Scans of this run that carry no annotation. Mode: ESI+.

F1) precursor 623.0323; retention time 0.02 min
mzs <- c(623.0326, 558.0159, 541.0048, 540.0030, 478.9816, 477.9839, 475.9873, 457.9789, 455.9807, 415.9639, 413.9684, 393.9595, 373.9520, 351.9481, 331.9396, 289.9247)
intensities <- c(999, 278, 87, 710, 35, 267, 165, 37, 133, 108, 98, 134, 34, 49, 73, 39)

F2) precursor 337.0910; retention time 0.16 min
mzs <- c(337.0909, 275.9678, 257.9576, 233.9719, 217.9570, 216.9605, 215.9593, 212.9839, 199.9450, 198.9574, 197.9470, 196.9707, 194.9724, 182.9189, 179.9339, 176.9576, 155.9469, 137.9326, 119.9188, 116.9444, 101.9047, 98.9297)
intensities <- c(61, 45, 37, 40, 63, 39, 999, 36, 46, 51, 916, 41, 102, 52, 474, 54, 79, 95, 240, 69, 401, 102)

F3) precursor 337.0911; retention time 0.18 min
mzs <- c(337.0930, 275.9687, 257.9558, 217.9575, 216.9616, 215.9597, 212.9832, 200.9343, 199.9418, 198.9574, 197.9469, 196.9677, 194.9716, 182.9212, 179.9338, 176.9589, 155.9472, 137.9346, 119.9187, 116.9440, 101.9048, 98.9291)
intensities <- c(71, 67, 54, 69, 45, 999, 40, 35, 49, 45, 878, 45, 96, 45, 382, 39, 69, 72, 174, 60, 400, 90)

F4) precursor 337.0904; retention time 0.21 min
mzs <- c(337.0918, 257.1402, 242.0749, 215.9583, 198.9660, 197.9477, 196.9694, 194.9726, 191.0486, 182.9789, 179.9330, 175.0884, 158.0570, 155.9521, 137.9320, 134.9571, 128.0316, 119.9198, 116.9435, 114.0604, 101.9053, 98.9289)
intensities <- c(270, 102, 84, 999, 159, 632, 174, 239, 93, 84, 312, 172, 86, 118, 168, 170, 204, 219, 186, 92, 419, 196)

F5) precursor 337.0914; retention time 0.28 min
mzs <- c(337.0942, 257.9572, 251.0798, 233.9639, 217.9566, 215.9600, 212.9833, 200.9900, 197.9466, 196.9695, 194.9711, 179.9330, 178.9556, 176.9592, 168.9305, 150.9144, 137.9334, 129.0658, 119.9190, 116.9454, 101.9043, 98.9289)
intensities <- c(82, 112, 92, 71, 96, 999, 130, 94, 895, 101, 250, 460, 78, 117, 64, 81, 118, 67, 190, 140, 619, 210)

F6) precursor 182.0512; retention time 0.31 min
mzs <- c(168.9285, 167.9220, 152.8958, 150.9129, 147.0077, 140.9778, 137.0411, 136.0381, 134.8811, 124.9482, 123.9516, 123.0035, 120.0120, 119.0074, 118.0238, 116.8675, 109.0224, 107.0052, 105.0004, 95.0023, 92.0099, 91.0064)
intensities <- c(101, 140, 374, 97, 65, 87, 57, 606, 563, 65, 578, 392, 89, 435, 57, 194, 53, 199, 70, 312, 63, 999)

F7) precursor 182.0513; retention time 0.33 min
mzs <- c(168.9295, 167.9518, 167.9207, 158.9736, 152.8956, 150.9152, 145.9432, 144.8784, 136.0377, 134.8813, 132.9592, 123.9516, 123.0042, 122.9542, 119.0078, 116.9448, 116.8681, 114.9435, 107.0049, 98.9296, 95.0029, 91.0064)
intensities <- c(105, 125, 234, 143, 552, 153, 128, 94, 410, 999, 96, 856, 221, 179, 439, 91, 295, 173, 137, 160, 336, 687)

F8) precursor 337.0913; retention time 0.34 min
mzs <- c(275.9673, 258.9647, 257.9577, 217.9577, 216.9729, 215.9592, 212.9838, 200.9373, 199.9485, 198.9604, 197.9463, 196.9682, 194.9712, 179.9337, 178.9552, 176.9602, 155.9480, 137.9334, 119.9183, 116.9451, 101.9047, 98.9286)
intensities <- c(47, 48, 47, 68, 65, 903, 49, 47, 50, 60, 999, 72, 167, 384, 56, 56, 110, 148, 209, 86, 408, 87)

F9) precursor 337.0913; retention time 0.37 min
mzs <- c(337.0913, 257.9580, 217.9574, 215.9595, 214.9821, 212.9839, 200.9901, 199.9450, 198.9556, 197.9469, 196.9675, 194.9706, 179.9335, 178.9552, 176.9583, 155.9472, 137.9337, 134.9578, 119.9193, 116.9439, 101.9050, 98.9294)
intensities <- c(72, 55, 55, 953, 57, 73, 60, 74, 67, 999, 60, 76, 420, 54, 77, 98, 111, 54, 236, 81, 423, 69)

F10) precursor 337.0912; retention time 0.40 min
mzs <- c(337.0934, 257.9595, 217.9565, 216.9670, 215.9594, 212.9838, 200.9903, 199.9440, 198.9614, 197.9472, 196.9684, 194.9714, 182.9208, 179.9332, 176.9568, 155.9477, 137.9326, 134.9580, 119.9193, 116.9446, 101.9044, 98.9289)
intensities <- c(95, 73, 52, 68, 920, 84, 118, 49, 91, 999, 62, 122, 62, 470, 65, 93, 154, 49, 180, 108, 460, 109)

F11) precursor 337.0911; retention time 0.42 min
mzs <- c(292.9700, 275.9699, 257.9572, 217.9568, 216.9656, 215.9594, 212.9846, 199.9444, 198.9603, 197.9471, 196.9688, 194.9716, 181.9269, 179.9334, 176.9609, 155.9481, 137.9325, 134.9604, 119.9196, 116.9435, 101.9044, 98.9296)
intensities <- c(45, 51, 88, 82, 41, 999, 55, 43, 60, 887, 81, 78, 40, 363, 55, 98, 117, 38, 306, 78, 507, 108)

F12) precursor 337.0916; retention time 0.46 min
mzs <- c(337.0919, 292.9690, 257.9570, 216.9627, 215.9595, 214.9819, 212.9852, 200.9895, 200.9359, 199.9435, 198.9600, 197.9466, 194.9731, 179.9335, 178.9553, 176.9568, 155.9475, 137.9333, 119.9191, 102.9220, 101.9043, 98.9281)
intensities <- c(73, 45, 93, 56, 986, 64, 38, 56, 40, 55, 46, 999, 134, 473, 44, 75, 104, 120, 239, 40, 336, 38)

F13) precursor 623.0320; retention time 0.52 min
mzs <- c(623.0334, 558.0143, 541.0059, 540.0024, 478.9808, 477.9840, 475.9871, 457.9783, 455.9801, 415.9642, 413.9675, 393.9603, 353.9439, 351.9465, 331.9405, 289.9277)
intensities <- c(999, 259, 72, 696, 38, 237, 159, 41, 106, 92, 90, 128, 41, 49, 62, 38)

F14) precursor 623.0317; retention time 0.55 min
mzs <- c(623.0310, 558.0146, 541.0057, 540.0026, 477.9838, 475.9903, 457.9761, 455.9812, 415.9623, 413.9670, 393.9602, 353.9425, 351.9488, 331.9388, 289.9251)
intensities <- c(999, 253, 85, 690, 280, 145, 40, 125, 87, 95, 127, 37, 50, 68, 34)

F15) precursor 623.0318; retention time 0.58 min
mzs <- c(623.0316, 558.0142, 541.0054, 540.0034, 478.9834, 477.9825, 475.9858, 457.9787, 455.9800, 415.9642, 413.9682, 395.9545, 393.9600, 353.9411, 351.9469, 331.9398, 290.9097, 289.9244, 287.9297)
intensities <- c(999, 288, 90, 834, 40, 310, 169, 47, 169, 115, 125, 46, 156, 38, 53, 82, 39, 47, 37)

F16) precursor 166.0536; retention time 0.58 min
mzs <- c(134.8800, 121.0452, 120.0397, 118.9782, 118.0238, 116.8673, 110.9599, 108.9633, 107.9729, 107.0056, 105.0000, 104.0121, 103.9694, 103.0091, 101.9529, 99.9566, 94.9605, 93.0221, 91.0067, 86.0102, 85.9548, 79.0032)
intensities <- c(33, 109, 999, 35, 37, 42, 31, 31, 50, 41, 51, 73, 36, 767, 73, 66, 80, 43, 107, 54, 52, 90)

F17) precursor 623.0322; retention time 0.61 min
mzs <- c(623.0318, 559.0177, 558.0139, 541.0062, 540.0037, 477.9820, 475.9892, 457.9778, 455.9799, 415.9627, 413.9690, 393.9594, 353.9412, 351.9489, 333.9360, 331.9392, 289.9236)
intensities <- c(999, 43, 237, 91, 770, 290, 150, 50, 166, 127, 99, 160, 44, 67, 40, 76, 48)

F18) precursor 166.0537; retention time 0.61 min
mzs <- c(152.8973, 134.8804, 124.9688, 123.9746, 121.0436, 120.0393, 118.9761, 118.0237, 110.9614, 109.9690, 108.9643, 107.9719, 104.0131, 103.9694, 103.0091, 100.9604, 99.9554, 94.9617, 93.0230, 91.0074, 85.9537, 79.0020)
intensities <- c(52, 82, 89, 74, 148, 999, 60, 48, 57, 47, 94, 131, 98, 91, 868, 58, 46, 202, 67, 70, 92, 77)

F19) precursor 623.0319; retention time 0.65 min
mzs <- c(623.0312, 559.0203, 558.0158, 541.0042, 540.0031, 478.9828, 477.9834, 475.9856, 455.9802, 415.9633, 413.9671, 393.9611, 353.9438, 351.9475, 331.9397, 289.9247)
intensities <- c(999, 39, 271, 82, 779, 43, 313, 168, 131, 104, 101, 143, 49, 66, 80, 47)

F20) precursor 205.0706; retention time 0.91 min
mzs <- c(188.0433, 180.9965, 170.0280, 162.9847, 160.9691, 159.0556, 150.9162, 147.0300, 146.0247, 145.9409, 144.0445, 143.0377, 142.0282, 138.9802, 132.0417, 130.0257, 127.9312, 119.0254, 118.0239, 117.0277, 115.0099, 91.0058)
intensities <- c(166, 124, 93, 168, 270, 133, 73, 113, 997, 225, 376, 433, 249, 90, 386, 230, 73, 128, 999, 179, 120, 173)

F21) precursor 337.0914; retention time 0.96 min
mzs <- c(337.0922, 292.9697, 275.9661, 257.9567, 217.9561, 215.9598, 212.9840, 200.9333, 199.9441, 198.9529, 197.9463, 196.9692, 194.9728, 179.9329, 176.9582, 164.9061, 155.9476, 137.9332, 119.9189, 116.9448, 101.9045, 98.9301)
intensities <- c(63, 44, 44, 89, 56, 991, 39, 69, 58, 37, 999, 63, 73, 335, 37, 41, 60, 169, 197, 47, 502, 72)

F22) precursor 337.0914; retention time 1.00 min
mzs <- c(337.0877, 292.9651, 275.9696, 217.9553, 216.9602, 215.9594, 212.9845, 200.9878, 199.9436, 198.9620, 197.9465, 196.9691, 194.9711, 179.9333, 176.9582, 155.9465, 137.9331, 134.9592, 119.9194, 116.9435, 101.9050, 98.9297)
intensities <- c(54, 37, 55, 59, 49, 999, 54, 58, 53, 56, 812, 56, 90, 388, 46, 101, 143, 47, 217, 42, 387, 70)

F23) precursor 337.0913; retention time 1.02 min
mzs <- c(337.0906, 292.9696, 257.9580, 217.9621, 216.9632, 215.9597, 212.9825, 200.9889, 199.9434, 198.9527, 197.9460, 196.9677, 194.9707, 179.9332, 176.9591, 155.9470, 137.9341, 134.9561, 119.9201, 116.9437, 101.9046, 98.9306)
intensities <- c(44, 42, 39, 37, 48, 999, 43, 36, 67, 36, 904, 51, 109, 432, 49, 105, 102, 46, 153, 68, 396, 74)

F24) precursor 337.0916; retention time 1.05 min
mzs <- c(337.0938, 292.9673, 257.9553, 217.9548, 216.9612, 215.9593, 200.9901, 200.9356, 199.9434, 198.9591, 197.9461, 196.9686, 194.9724, 182.9212, 179.9340, 155.9481, 137.9332, 119.9193, 116.9434, 101.9048, 98.9303)
intensities <- c(43, 40, 61, 42, 48, 999, 30, 34, 37, 43, 805, 37, 83, 40, 285, 109, 118, 199, 57, 424, 61)

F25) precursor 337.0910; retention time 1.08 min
mzs <- c(337.0900, 257.9576, 217.9552, 216.9651, 215.9596, 212.9825, 200.9902, 200.9342, 199.9468, 198.9574, 197.9470, 196.9692, 194.9720, 179.9337, 176.9596, 155.9460, 137.9327, 134.9566, 119.9192, 116.9453, 101.9049, 98.9292)
intensities <- c(38, 80, 61, 53, 999, 31, 34, 49, 51, 39, 899, 40, 117, 408, 41, 108, 88, 47, 270, 51, 392, 100)

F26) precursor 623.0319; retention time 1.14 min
mzs <- c(623.0320, 558.0146, 541.0059, 540.0031, 477.9840, 475.9881, 457.9773, 455.9800, 415.9631, 413.9670, 393.9608, 353.9437, 351.9468, 331.9397, 289.9250)
intensities <- c(999, 291, 95, 853, 297, 179, 47, 153, 116, 114, 175, 59, 64, 78, 62)

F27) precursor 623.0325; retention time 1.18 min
mzs <- c(623.0315, 559.0200, 558.0140, 541.0045, 540.0031, 477.9840, 475.9877, 457.9763, 455.9805, 415.9644, 413.9682, 395.9601, 393.9610, 353.9427, 351.9475, 331.9373, 290.9114, 289.9243, 287.9291, 269.9180)
intensities <- c(999, 44, 306, 92, 879, 324, 201, 50, 170, 85, 106, 38, 188, 48, 59, 82, 40, 61, 44, 37)

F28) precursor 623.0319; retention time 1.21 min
mzs <- c(623.0309, 558.0139, 541.0063, 540.0026, 477.9831, 475.9874, 457.9776, 455.9804, 415.9630, 413.9684, 393.9598, 351.9473, 331.9404)
intensities <- c(999, 294, 91, 776, 321, 149, 58, 105, 104, 98, 151, 63, 87)

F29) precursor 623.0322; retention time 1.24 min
mzs <- c(623.0319, 558.0150, 541.0049, 540.0033, 478.9813, 477.9833, 475.9877, 457.9800, 455.9818, 415.9622, 413.9665, 393.9612, 353.9416, 351.9456, 331.9391, 289.9250)
intensities <- c(999, 267, 99, 809, 44, 260, 166, 44, 146, 107, 109, 186, 38, 52, 66, 40)

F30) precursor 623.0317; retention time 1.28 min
mzs <- c(623.0323, 558.0139, 541.0083, 540.0029, 478.9838, 477.9836, 475.9897, 457.9788, 455.9795, 415.9650, 413.9679, 395.9563, 393.9598, 351.9468, 331.9388, 289.9245)
intensities <- c(999, 266, 70, 785, 38, 284, 150, 45, 132, 116, 111, 35, 149, 56, 79, 44)

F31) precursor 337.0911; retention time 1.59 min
mzs <- c(337.0908, 257.9586, 217.9577, 216.9598, 215.9596, 200.9925, 200.9346, 199.9429, 198.9626, 197.9465, 196.9671, 194.9707, 181.9323, 179.9336, 176.9577, 155.9473, 137.9319, 134.9590, 119.9190, 116.9442, 101.9049, 98.9295)
intensities <- c(53, 53, 65, 48, 999, 38, 48, 44, 38, 955, 78, 60, 35, 447, 39, 90, 97, 44, 182, 61, 337, 80)

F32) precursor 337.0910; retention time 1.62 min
mzs <- c(337.0918, 292.9691, 275.9687, 257.9574, 217.9572, 216.9612, 215.9595, 212.9833, 200.9358, 199.9427, 198.9600, 197.9467, 196.9686, 194.9717, 179.9335, 176.9579, 155.9465, 137.9342, 119.9190, 116.9441, 101.9047, 98.9292)
intensities <- c(45, 55, 33, 82, 58, 65, 827, 36, 36, 35, 38, 999, 50, 94, 370, 52, 116, 107, 198, 56, 377, 66)

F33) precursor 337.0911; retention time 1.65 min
mzs <- c(337.0917, 292.9680, 257.9556, 217.9576, 215.9595, 212.9827, 201.9384, 199.9458, 198.9636, 197.9465, 196.9680, 194.9731, 179.9340, 178.9578, 176.9592, 155.9469, 137.9330, 119.9187, 116.9436, 101.9048, 98.9290)
intensities <- c(33, 34, 86, 50, 999, 30, 32, 98, 73, 936, 69, 70, 375, 41, 55, 130, 103, 279, 45, 474, 87)

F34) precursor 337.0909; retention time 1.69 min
mzs <- c(337.0922, 292.9701, 275.9713, 257.9556, 233.9742, 217.9565, 215.9600, 212.9862, 199.9434, 198.9586, 197.9463, 196.9687, 194.9715, 182.9226, 179.9339, 176.9583, 155.9473, 137.9332, 134.9594, 119.9192, 101.9049, 98.9297)
intensities <- c(32, 38, 51, 70, 31, 52, 999, 35, 58, 43, 872, 36, 70, 32, 374, 67, 139, 164, 57, 229, 458, 85)

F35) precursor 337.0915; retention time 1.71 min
mzs <- c(337.0922, 275.9705, 257.9591, 217.9582, 216.9733, 215.9595, 200.9924, 200.9358, 199.9440, 198.9582, 197.9464, 196.9681, 194.9714, 182.9238, 179.9324, 178.9555, 155.9484, 137.9331, 119.9194, 116.9438, 101.9042, 98.9293)
intensities <- c(45, 46, 48, 50, 39, 999, 53, 55, 46, 40, 772, 39, 87, 36, 313, 37, 59, 137, 238, 50, 438, 82)

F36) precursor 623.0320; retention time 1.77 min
mzs <- c(623.0327, 559.0175, 558.0148, 541.0051, 540.0024, 477.9831, 475.9860, 457.9762, 455.9788, 415.9617, 413.9667, 395.9547, 393.9612, 373.9517, 353.9414, 351.9484, 331.9384, 289.9258)
intensities <- c(999, 40, 303, 88, 818, 358, 191, 62, 144, 121, 113, 36, 150, 39, 53, 75, 99, 60)

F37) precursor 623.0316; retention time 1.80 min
mzs <- c(623.0312, 559.0185, 558.0150, 541.0047, 540.0027, 478.9827, 477.9840, 475.9876, 457.9764, 455.9798, 415.9618, 413.9675, 395.9561, 393.9604, 351.9466, 331.9398, 289.9268, 287.9283)
intensities <- c(999, 43, 256, 103, 804, 46, 265, 180, 45, 137, 115, 99, 39, 159, 64, 91, 45, 38)

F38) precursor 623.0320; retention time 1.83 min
mzs <- c(623.0325, 558.0126, 541.0066, 540.0039, 478.9817, 477.9828, 475.9883, 457.9763, 455.9810, 415.9659, 413.9681, 393.9592, 353.9413, 351.9473, 331.9402, 329.9435, 289.9253)
intensities <- c(999, 265, 103, 835, 39, 335, 188, 49, 130, 104, 133, 158, 45, 72, 67, 47, 44)

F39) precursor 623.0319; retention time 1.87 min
mzs <- c(623.0314, 558.0153, 541.0089, 540.0018, 478.9825, 477.9837, 475.9889, 457.9785, 455.9794, 415.9638, 413.9685, 393.9608, 351.9467, 331.9398, 289.9240)
intensities <- c(999, 287, 131, 935, 38, 359, 152, 54, 163, 119, 135, 163, 81, 88, 48)

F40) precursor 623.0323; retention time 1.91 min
mzs <- c(623.0319, 558.0134, 541.0046, 540.0027, 478.9805, 477.9836, 475.9878, 457.9758, 455.9786, 415.9633, 413.9648, 393.9604, 353.9422, 351.9462, 331.9384, 311.9336)
intensities <- c(999, 246, 93, 795, 37, 299, 162, 40, 133, 85, 94, 153, 42, 45, 75, 37)

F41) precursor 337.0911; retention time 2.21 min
mzs <- c(337.0936, 275.9682, 257.9563, 217.9577, 216.9633, 215.9597, 200.9888, 200.9322, 199.9446, 198.9583, 197.9465, 194.9706, 182.9205, 179.9336, 155.9482, 137.9339, 119.9192, 101.9049, 98.9298)
intensities <- c(72, 31, 69, 43, 33, 999, 33, 34, 56, 31, 731, 63, 55, 358, 83, 93, 188, 342, 79)

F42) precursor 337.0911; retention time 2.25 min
mzs <- c(337.0921, 217.9555, 216.9610, 215.9595, 214.9828, 212.9850, 199.9458, 198.9549, 197.9467, 196.9687, 194.9704, 180.9489, 179.9331, 155.9480, 137.9331, 134.9591, 119.9193, 101.9046, 98.9293)
intensities <- c(68, 35, 38, 999, 34, 32, 53, 51, 910, 49, 99, 35, 382, 75, 100, 40, 197, 359, 75)

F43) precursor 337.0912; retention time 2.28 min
mzs <- c(337.0904, 292.9698, 257.9590, 217.9579, 216.9637, 215.9597, 214.9815, 200.9888, 200.9344, 199.9449, 198.9591, 197.9463, 196.9677, 194.9721, 179.9328, 176.9598, 155.9474, 137.9334, 134.9581, 119.9186, 101.9048, 98.9295)
intensities <- c(56, 34, 61, 63, 37, 999, 36, 33, 40, 59, 41, 978, 42, 82, 424, 50, 62, 124, 38, 225, 368, 46)

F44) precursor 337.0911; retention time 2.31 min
mzs <- c(337.0927, 292.9671, 275.9692, 257.9577, 217.9573, 216.9629, 215.9593, 212.9862, 199.9456, 197.9465, 196.9672, 194.9722, 182.9217, 179.9332, 178.9541, 155.9474, 137.9342, 134.9567, 119.9190, 116.9440, 101.9044, 98.9286)
intensities <- c(72, 54, 41, 61, 63, 33, 999, 50, 38, 875, 46, 82, 38, 387, 38, 118, 83, 62, 155, 49, 468, 38)

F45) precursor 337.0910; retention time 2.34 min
mzs <- c(337.0907, 275.9742, 257.9599, 217.9574, 215.9593, 200.9921, 200.9346, 199.9408, 198.9576, 197.9467, 194.9707, 181.9316, 179.9334, 176.9608, 155.9474, 137.9335, 119.9187, 116.9463, 101.9048, 98.9296)
intensities <- c(56, 33, 70, 56, 999, 45, 52, 70, 54, 939, 59, 31, 322, 34, 100, 108, 189, 53, 408, 58)

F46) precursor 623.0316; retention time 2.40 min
mzs <- c(623.0322, 558.0147, 541.0060, 540.0032, 478.9855, 477.9844, 475.9884, 457.9727, 455.9802, 415.9632, 413.9686, 393.9608, 351.9469, 331.9403, 289.9258)
intensities <- c(999, 277, 103, 864, 41, 283, 193, 41, 148, 115, 115, 167, 63, 82, 63)

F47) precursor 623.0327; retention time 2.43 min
mzs <- c(623.0319, 559.0168, 558.0135, 541.0068, 540.0025, 477.9846, 475.9863, 457.9776, 455.9785, 415.9643, 413.9678, 393.9601, 351.9460, 331.9399, 289.9255)
intensities <- c(999, 48, 272, 93, 846, 299, 187, 50, 150, 134, 108, 164, 66, 84, 50)

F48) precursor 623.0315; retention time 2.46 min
mzs <- c(623.0315, 559.0182, 558.0145, 541.0065, 540.0023, 477.9832, 475.9875, 457.9731, 455.9797, 415.9642, 413.9682, 393.9614, 353.9426, 351.9457, 331.9398, 289.9255)
intensities <- c(999, 40, 243, 78, 827, 350, 194, 59, 161, 105, 121, 180, 38, 64, 88, 43)

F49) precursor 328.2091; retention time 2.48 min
mzs <- c(251.9533, 210.9460, 209.9568, 208.9494, 206.9092, 193.9369, 192.9331, 191.9434, 188.8949, 185.1360, 170.8823, 168.9323, 166.9514, 150.9330, 149.9283, 149.0243, 148.9363, 132.9199, 116.0292, 104.9884, 86.0472, 72.0279)
intensities <- c(349, 999, 97, 91, 46, 53, 544, 132, 206, 131, 96, 69, 64, 190, 56, 76, 85, 124, 207, 46, 145, 90)

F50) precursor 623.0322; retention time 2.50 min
mzs <- c(623.0326, 559.0153, 558.0140, 541.0035, 540.0027, 478.9831, 477.9828, 475.9865, 457.9749, 455.9794, 415.9636, 413.9676, 393.9593, 351.9456, 331.9389, 289.9259)
intensities <- c(999, 39, 284, 88, 787, 36, 315, 172, 44, 143, 109, 121, 130, 60, 73, 48)

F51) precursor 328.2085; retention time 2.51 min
mzs <- c(251.9526, 210.9465, 209.9558, 208.9510, 192.9331, 191.9426, 188.8945, 186.8992, 185.1359, 170.8822, 168.9489, 166.9474, 150.9324, 149.0248, 148.9350, 132.9201, 116.0288, 110.0275, 104.9879, 90.9008, 86.0463, 70.0116)
intensities <- c(389, 999, 70, 42, 599, 186, 180, 123, 82, 109, 45, 69, 209, 187, 77, 170, 123, 81, 97, 49, 92, 49)

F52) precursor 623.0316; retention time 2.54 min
mzs <- c(623.0322, 558.0145, 541.0069, 540.0024, 477.9838, 475.9872, 455.9799, 415.9652, 413.9679, 393.9599, 351.9464, 331.9394, 289.9260)
intensities <- c(999, 236, 74, 703, 245, 145, 120, 103, 101, 122, 58, 60, 35)

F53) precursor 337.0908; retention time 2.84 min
mzs <- c(337.0923, 275.9692, 257.9567, 217.9573, 215.9597, 200.9346, 199.9445, 198.9505, 197.9469, 196.9702, 194.9731, 182.9217, 179.9331, 176.9559, 155.9468, 137.9335, 119.9187, 116.9431, 110.0284, 101.9051, 98.9294)
intensities <- c(59, 39, 62, 77, 999, 52, 49, 69, 883, 36, 76, 31, 366, 31, 103, 123, 249, 43, 97, 381, 97)

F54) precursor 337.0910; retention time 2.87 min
mzs <- c(337.0908, 292.9642, 275.9679, 257.9571, 217.9586, 215.9590, 212.9842, 200.9887, 200.9348, 199.9431, 198.9478, 197.9467, 194.9704, 179.9332, 155.9477, 137.9349, 134.9592, 119.9191, 116.9444, 110.0277, 101.9045, 98.9293)
intensities <- c(44, 59, 39, 55, 59, 999, 48, 31, 52, 52, 55, 916, 59, 468, 89, 129, 38, 183, 37, 93, 483, 51)

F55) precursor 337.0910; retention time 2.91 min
mzs <- c(337.0892, 275.9695, 257.9573, 217.9561, 215.9594, 199.9432, 198.9513, 197.9465, 196.9672, 194.9705, 179.9334, 155.9458, 137.9329, 119.9193, 116.9451, 110.0275, 101.9044, 98.9307)
intensities <- c(46, 32, 58, 70, 999, 60, 46, 802, 31, 35, 451, 113, 82, 180, 44, 89, 366, 78)

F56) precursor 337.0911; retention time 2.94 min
mzs <- c(337.0912, 275.9674, 257.9559, 217.9599, 215.9598, 200.9313, 199.9428, 197.9463, 194.9728, 182.9225, 179.9330, 155.9477, 152.9733, 147.0752, 137.9334, 129.0627, 119.9189, 116.9431, 110.0278, 101.9052, 98.9300, 70.0108)
intensities <- c(70, 41, 38, 58, 999, 46, 46, 812, 61, 48, 419, 101, 33, 35, 144, 49, 239, 44, 126, 404, 50, 36)

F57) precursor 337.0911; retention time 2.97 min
mzs <- c(337.0936, 292.9676, 257.9580, 244.1432, 217.9582, 216.9624, 215.9592, 197.9464, 194.9721, 179.9329, 176.9574, 155.9465, 147.0768, 137.9339, 129.0639, 119.9194, 116.9437, 110.0278, 101.9045, 98.9292, 84.0316, 70.0121)
intensities <- c(55, 55, 74, 36, 70, 35, 999, 795, 53, 331, 34, 79, 35, 109, 36, 135, 44, 160, 390, 85, 65, 49)

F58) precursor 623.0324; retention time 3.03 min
mzs <- c(623.0323, 558.0148, 541.0046, 540.0042, 478.9912, 477.9841, 475.9881, 457.9764, 455.9798, 415.9650, 413.9676, 395.9567, 393.9610, 353.9437, 351.9464, 333.9348, 331.9401, 329.9439, 289.9252)
intensities <- c(999, 288, 92, 821, 38, 354, 211, 46, 145, 110, 128, 41, 151, 38, 73, 35, 91, 40, 40)

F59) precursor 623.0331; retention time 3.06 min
mzs <- c(623.0324, 558.0143, 541.0071, 540.0032, 478.9820, 477.9839, 475.9885, 457.9759, 455.9808, 415.9648, 413.9691, 393.9587, 351.9492, 331.9390, 291.9226, 289.9265)
intensities <- c(999, 266, 83, 865, 45, 355, 142, 52, 127, 116, 104, 119, 62, 81, 38, 36)

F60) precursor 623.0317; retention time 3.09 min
mzs <- c(623.0320, 558.0150, 541.0046, 540.0032, 477.9830, 475.9888, 457.9767, 455.9797, 415.9627, 413.9663, 395.9565, 393.9622, 353.9461, 351.9472, 331.9391, 291.9206, 289.9246)
intensities <- c(999, 314, 75, 848, 286, 194, 42, 154, 108, 107, 46, 146, 51, 72, 78, 53, 54)

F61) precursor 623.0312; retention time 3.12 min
mzs <- c(623.0320, 559.0167, 558.0154, 541.0064, 540.0035, 478.9857, 477.9839, 475.9885, 457.9773, 455.9832, 415.9631, 413.9677, 393.9605, 351.9463, 331.9389, 289.9249)
intensities <- c(999, 36, 276, 107, 814, 37, 324, 207, 45, 124, 125, 98, 161, 47, 64, 38)

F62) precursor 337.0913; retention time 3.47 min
mzs <- c(337.0914, 275.9660, 257.9592, 244.1428, 217.9566, 216.9597, 215.9600, 200.9331, 199.9419, 197.9468, 194.9727, 181.9303, 179.9338, 155.9466, 137.9322, 134.9575, 119.9188, 116.9423, 110.0282, 101.9045, 98.9294, 84.0309)
intensities <- c(126, 57, 57, 45, 52, 46, 999, 37, 59, 876, 58, 41, 351, 97, 109, 53, 204, 61, 181, 492, 100, 61)

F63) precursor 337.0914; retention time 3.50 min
mzs <- c(292.9696, 275.9715, 274.9559, 257.9588, 244.1451, 216.9618, 215.9591, 199.9439, 197.9460, 194.9730, 182.9205, 179.9336, 155.9481, 137.9344, 130.0464, 129.0647, 119.9194, 116.9449, 110.0281, 101.9043, 98.9304, 70.0099)
intensities <- c(54, 40, 58, 43, 37, 39, 999, 57, 860, 42, 36, 358, 98, 132, 35, 58, 186, 51, 121, 313, 49, 39)

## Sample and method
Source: Bacteroides vulgatus
Acquired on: impact HD
Treatment: no supplement (control)
Strain: ATCC 8482
Setting: anaerobic
Medium: diluted BHI
Time: 48 h
Extract: 50% methanol-water
Data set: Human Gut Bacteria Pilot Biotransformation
